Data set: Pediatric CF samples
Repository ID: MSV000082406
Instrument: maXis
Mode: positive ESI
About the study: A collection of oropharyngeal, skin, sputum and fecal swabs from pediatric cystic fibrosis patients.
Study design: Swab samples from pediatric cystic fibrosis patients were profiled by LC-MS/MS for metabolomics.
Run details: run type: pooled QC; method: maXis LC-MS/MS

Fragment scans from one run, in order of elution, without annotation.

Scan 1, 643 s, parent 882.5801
strong (>30%): 307.262 513.397 879.094 879.603 880.102 880.612
medium (5-30%): 206.140 226.948 293.138 298.167 308.270 310.285 341.730 430.920 514.413 557.425 679.454 722.661 878.609 879.731 879.795 882.582

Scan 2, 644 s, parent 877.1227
strong (>30%): 307.259 513.393 557.419 877.129
medium (5-30%): 99.077 159.134 175.128 233.172 249.112 308.261 332.183 351.286 363.240 407.272 439.342 492.848 514.401 515.394 558.425 560.518 734.964 873.647

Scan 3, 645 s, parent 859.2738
strong (>30%): 117.086 157.119 175.129 307.261 308.261 513.395 855.609 857.087 857.588
medium (5-30%): 149.093 215.137 233.169 249.110 273.185 293.133 351.288 514.393 557.417 795.531 853.604 855.100 856.105

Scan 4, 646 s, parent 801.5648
strong (>30%): 117.087 157.118 175.130 215.145 233.171 447.300 505.333 679.467 737.500
medium (5-30%): 99.076 115.069 186.124 273.186 291.213 349.255 409.266 467.313 496.328 496.826 563.379 621.418 795.536

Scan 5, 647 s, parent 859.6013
strong (>30%): 307.260 513.393 557.420 857.082 857.584 858.095
medium (5-30%): 117.087 157.118 175.127 233.174 293.136 308.260 363.245 447.289 505.338 514.399 558.416 621.410 667.985 795.549 853.578 855.607

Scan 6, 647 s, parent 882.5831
strong (>30%): 307.263 513.395 879.103 879.602 880.108 880.596 882.571
medium (5-30%): 149.122 193.124 291.215 293.142 308.261 323.287 363.124 385.752 513.449 514.394 515.390 558.414 689.481 880.256 880.938

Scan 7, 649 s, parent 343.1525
strong (>30%): 105.029 163.072
medium (5-30%): 77.032 106.032 164.073
weak (<5%): 209.120

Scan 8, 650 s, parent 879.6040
strong (>30%): 307.260 513.389 876.622 877.128 877.623 879.598
medium (5-30%): 115.072 233.175 244.138 293.138 308.265 309.278 385.250 403.171 430.911 467.308 514.393 557.416 558.421 615.382 737.504 877.724

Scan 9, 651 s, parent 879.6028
strong (>30%): 307.261 513.389 876.620 877.121 877.619 879.600
medium (5-30%): 99.078 115.072 117.087 157.120 244.163 249.112 291.209 293.141 308.269 363.242 385.765 514.392 557.421 558.414 735.969 877.723

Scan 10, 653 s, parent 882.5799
strong (>30%): 307.259 879.102 879.600 880.103
medium (5-30%): 233.170 247.131 249.110 309.276 319.216 364.243 414.383 513.397 514.380 554.377 557.421 558.427 878.122 879.169 879.683 880.272 880.597 882.572

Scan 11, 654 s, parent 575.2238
strong (>30%): 261.104 337.103 365.131
medium (5-30%): 87.967 147.010 158.960 171.019 172.029 175.035 214.992 230.099 262.111 263.110 300.999 305.201 338.109 339.084 366.132 367.153 412.992 437.202 573.515

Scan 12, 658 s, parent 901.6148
strong (>30%): 307.260 513.389 557.419 898.633 899.132 899.635 901.610
medium (5-30%): 133.082 167.138 177.111 209.141 211.167 295.141 308.266 309.272 337.099 365.135 366.132 439.343 514.395 558.419 899.724
